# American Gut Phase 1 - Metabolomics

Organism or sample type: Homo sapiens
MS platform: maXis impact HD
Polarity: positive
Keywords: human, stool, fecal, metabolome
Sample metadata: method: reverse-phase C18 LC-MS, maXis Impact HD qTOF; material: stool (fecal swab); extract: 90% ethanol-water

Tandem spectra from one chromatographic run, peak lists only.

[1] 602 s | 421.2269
m/z	intensidad
421.2309	100
321.1416	12
221.0540	8
162.9917	4
222.0614	3
363.1813	3
120.9663	3
146.9799	3
256.2549	3
227.2015	3

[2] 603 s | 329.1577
m/z	intensidad
329.1542	100
283.1501	14
325.7285	8
286.9884	7
284.1643	6
290.9632	6
153.1276	6
229.0855	6
289.2104	6
207.1170	5

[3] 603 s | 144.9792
m/z	intensidad
121.9650	100
144.9797	22
131.9589	10
122.9662	6
133.9623	4

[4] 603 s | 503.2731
m/z	intensidad
501.3446	100
457.2970	62
458.2708	56
337.7921	53
101.0644	51
501.3809	47
500.4278	44
99.0759	42
462.9574	36
417.2233	28

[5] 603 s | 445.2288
m/z	intensidad
399.2380	100
443.3265	39
443.2927	32
341.1874	22
80.9484	19
132.9884	17
259.1735	16
400.2299	16
399.8928	15
429.3148	14

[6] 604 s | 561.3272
m/z	intensidad
561.3253	100
559.3803	71
559.5228	44
559.2916	10
91.9765	7
310.3109	7
125.0810	7
407.2245	6
267.1716	6
397.2694	6

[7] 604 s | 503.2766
m/z	intensidad
503.2829	100
501.3405	16
168.0798	10
437.1674	8
399.1681	7
501.3020	7
82.9435	7
458.3506	7
87.0415	7
324.1036	7

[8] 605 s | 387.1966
m/z	intensidad
387.2007	100
385.2511	25
385.2799	24
218.9136	6
342.1981	5
341.1984	4
283.1438	4
199.0267	3
163.1046	3
316.9848	3

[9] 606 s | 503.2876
m/z	intensidad
503.2810	100
501.3406	27
437.1869	7
117.0907	6
300.9863	5
485.3337	5
500.5400	5
458.2800	5
457.2645	4
275.0829	4

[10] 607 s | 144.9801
m/z	intensidad
121.9657	100
144.9811	31
131.9592	22
128.0645	5
133.9627	5

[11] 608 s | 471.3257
m/z	intensidad
471.3282	100
233.0271	7
428.2604	7
303.1189	7
469.2997	6
80.9507	6
385.2010	6
427.2679	6
90.9771	5
222.9812	5

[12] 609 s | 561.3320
m/z	intensidad
559.3824	100
559.5167	37
515.3209	18
124.0882	10
547.8511	8
520.1938	6
558.5537	6
559.2728	6
98.9828	5
533.3533	5

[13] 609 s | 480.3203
m/z	intensidad
480.3170	100
311.1380	63
124.9387	55
98.9814	40
321.1471	29
477.2830	25
90.9781	18
478.3346	18
119.0864	15
474.5080	14

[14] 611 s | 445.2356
m/z	intensidad
443.3187	100
399.2257	36
442.3649	35
106.9493	33
184.9847	26
341.1915	25
399.2586	25
400.2540	22
431.1889	22
375.8645	21

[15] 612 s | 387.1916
m/z	intensidad
385.2874	100
341.1877	88
385.2517	88
341.0099	29
255.0988	28
251.1922	27
341.1508	27
150.9278	26
184.1730	26
191.1691	24

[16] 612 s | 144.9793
m/z	intensidad
121.9650	100
144.9822	30
131.9600	20

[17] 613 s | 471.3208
m/z	intensidad
471.3255	100
469.3208	8
218.1212	6
90.9775	6
319.2283	6
468.5243	5
266.9787	4
334.9674	4
353.2669	4
286.8216	4

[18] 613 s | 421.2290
m/z	intensidad
421.2315	100
146.9796	36
321.1422	10
419.1640	4
223.1094	3
396.9571	3
222.0590	3
223.0876	3
226.9526	3
355.9782	3

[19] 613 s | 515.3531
m/z	intensidad
515.3555	100
513.3303	10
431.4719	6
353.0900	6
284.2791	6
151.0743	5
302.9477	5
512.5178	4
227.2020	4
512.4655	4

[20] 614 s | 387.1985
m/z	intensidad
387.1952	100
385.2531	25
283.1504	10
341.1907	9
299.8021	6
339.3363	5
82.9414	5
343.1902	4

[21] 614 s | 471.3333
m/z	intensidad
471.3312	100
120.0886	7
432.9695	6
408.2240	5
469.5485	5
404.9571	4
428.4286	4

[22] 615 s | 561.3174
m/z	intensidad
559.3851	100
561.3241	88
559.5188	22
81.9660	8
515.3154	8
559.3217	8
201.1295	7
124.0854	6
312.0849	6
87.0424	5

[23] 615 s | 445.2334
m/z	intensidad
443.3337	100
443.2932	79
399.2346	59
232.1751	49
161.0960	44
420.0105	41
160.1240	30
271.9941	30
376.9746	30
226.9536	28

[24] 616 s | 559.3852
m/z	intensidad
559.3787	100
87.0429	21
557.5743	7
557.8305	7
101.0972	7
311.2924	6
122.0990	6
515.5178	6
80.9478	6
90.9756	5

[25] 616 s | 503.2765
m/z	intensidad
457.2796	100
369.2292	77
437.1817	73
501.3392	62
327.1357	57
439.2309	57
455.4327	54
286.9793	52
221.1562	50
289.7385	50

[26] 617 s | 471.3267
m/z	intensidad
471.3301	100
468.9893	11
278.1880	6
161.1130	6
186.0825	6
468.3547	6
218.9158	6
383.2823	6
164.0777	5
401.0009	5

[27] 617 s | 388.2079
m/z	intensidad
341.1881	100
169.1222	20
313.2970	17
370.1757	17
135.0443	15
323.1738	14

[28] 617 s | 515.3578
m/z	intensidad
515.3558	100
513.5087	8
513.3867	8
470.9558	7
450.9937	5
499.2803	5
446.9944	4
235.0287	4
319.9581	4
356.0243	4

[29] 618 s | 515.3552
m/z	intensidad
515.3556	100
283.2602	11
513.3436	10
140.9714	5
299.0606	5
327.2021	5
256.2619	4
432.9993	4
133.0856	4
263.0949	4

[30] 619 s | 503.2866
m/z	intensidad
457.2695	100
501.3659	53
227.1813	42
448.7741	34
475.2596	33
500.2787	33
168.0732	31
80.9459	30
500.3511	30
499.3415	26

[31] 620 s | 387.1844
m/z	intensidad
385.2545	100
341.1916	46
168.0768	36
342.1921	21
217.0436	13
283.1413	12
313.0704	12
254.9780	11
216.9211	10
339.3427	9

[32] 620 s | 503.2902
m/z	intensidad
503.2831	100
501.3675	22
457.2756	15
411.2604	7
501.3293	6
399.2477	6
283.1502	5
500.4609	5
501.1894	5
227.0955	4

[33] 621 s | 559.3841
m/z	intensidad
559.3828	100
274.2349	25
557.3624	17
515.3136	15
556.4060	12
557.5375	11
87.0456	11
225.0349	10
190.8807	9
283.2664	9

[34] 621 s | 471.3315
m/z	intensidad
471.3290	100
272.9767	8
434.9306	7
469.2619	7
469.2065	6
469.3707	6
270.8212	6
468.3106	6
276.9188	5
320.8601	5

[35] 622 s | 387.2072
m/z	intensidad
385.2558	100
341.1973	67
385.2929	50
92.0454	24
342.2061	21
248.2569	20
329.2045	20
385.0724	17
184.9940	15

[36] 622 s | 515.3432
m/z	intensidad
119.0121	100
512.5005	100
411.2757	86
382.3333	80
513.0260	74
342.1289	69
513.8011	66
131.0698	63
426.8032	63
461.4390	63

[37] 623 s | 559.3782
m/z	intensidad
559.3825	100
87.0424	16
515.3246	16
556.3826	16
557.3122	14
124.0884	12
557.4404	10
457.2692	9
85.1050	8
90.9770	8

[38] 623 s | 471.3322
m/z	intensidad
471.3294	100
469.3455	10
468.5479	6
353.1921	5
413.1689	5
75.0923	4
405.1921	4
141.1607	3
271.9790	3
469.3981	3

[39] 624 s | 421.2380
m/z	intensidad
321.1378	100
146.9814	57
221.0522	53
204.0542	34
288.9543	30
353.6802	28
390.2043	25
242.1784	24
210.0564	23
285.1051	23

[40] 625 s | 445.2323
m/z	intensidad
443.2937	100
399.2391	51
199.0773	45
132.9854	39
177.1166	38
430.3418	30
175.0559	29
427.3770	29
90.9744	28
364.9833	28

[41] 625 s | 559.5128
m/z	intensidad
559.5162	100
473.2717	8
556.3640	6
456.3919	6
394.9422	5
516.3229	5
474.2747	5
445.2572	4
87.0436	4
239.0828	4

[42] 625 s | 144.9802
m/z	intensidad
121.9646	100
144.9817	25
131.9606	17
124.0519	3
121.9286	2

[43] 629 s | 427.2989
m/z	intensidad
427.3029	100
399.9661	7
239.1500	7
289.1749	6
90.9731	6
241.0441	6
190.8984	5
158.9622	5
194.8964	5
247.1117	4

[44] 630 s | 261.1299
m/z	intensidad
261.1294	100
90.9773	9
142.0745	7

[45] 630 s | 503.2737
m/z	intensidad
501.3333	100
457.2797	86
501.5229	49
437.2095	48
501.1857	48
91.0652	42
501.1123	42
478.8103	40
335.1472	33
436.9801	27
